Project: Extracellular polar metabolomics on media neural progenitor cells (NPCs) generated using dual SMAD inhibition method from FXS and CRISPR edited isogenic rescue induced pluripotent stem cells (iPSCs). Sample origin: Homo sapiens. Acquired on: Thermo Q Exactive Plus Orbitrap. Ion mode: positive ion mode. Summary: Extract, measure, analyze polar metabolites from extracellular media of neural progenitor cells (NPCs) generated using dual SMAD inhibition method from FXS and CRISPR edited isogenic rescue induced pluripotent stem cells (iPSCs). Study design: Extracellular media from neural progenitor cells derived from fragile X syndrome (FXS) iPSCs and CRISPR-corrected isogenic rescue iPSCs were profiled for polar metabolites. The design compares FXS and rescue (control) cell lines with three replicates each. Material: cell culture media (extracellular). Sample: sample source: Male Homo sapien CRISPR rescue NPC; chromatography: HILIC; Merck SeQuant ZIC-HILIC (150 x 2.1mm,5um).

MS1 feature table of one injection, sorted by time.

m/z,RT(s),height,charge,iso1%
147.092,630,6.1e4,-,-
142.123,630,5.3e4,-,-
174.102,630,5.2e4,-,-
83.086,630,3.4e4,-,-
157.028,632,5.7e4,-,-
156.102,632,5.2e4,-,-
178.072,632,5.1e4,-,-
152.082,632,4.5e4,-,-
163.144,632,4.4e4,-,-
118.092,632,4.1e4,-,-
71.061,633,5.2e4,-,-
91.054,635,1.1e5,-,-
204.179,635,5.9e4,-,-
142.050,635,5.3e4,-,-
118.082,636,9.8e4,-,-
298.197,636,7.1e4,-,-
158.117,636,6.9e4,-,-
231.181,636,5.8e4,-,-
192.138,636,5.6e4,-,-
208.108,636,4.4e4,-,-
274.994,636,3.8e4,-,-
150.077,638,1.3e5,-,-
312.212,638,7.3e4,-,-
128.107,638,4.4e4,-,-
115.050,638,3.7e4,-,-
292.186,638,3.6e4,-,-
180.138,639,6.5e4,-,-
206.129,639,5.3e4,-,-
101.116,639,5.1e4,-,-
168.138,639,4.5e4,-,-
105.099,640,8.0e4,-,-
282.202,640,7.5e4,-,-
239.160,640,6.6e4,-,-
122.060,640,4.3e4,-,-
139.988,640,4.2e4,-,-
150.103,642,6.2e4,-,-
179.081,642,5.8e4,-,-
207.017,642,5.3e4,-,-
130.106,642,5.3e4,-,-
238.176,642,5.2e4,-,-
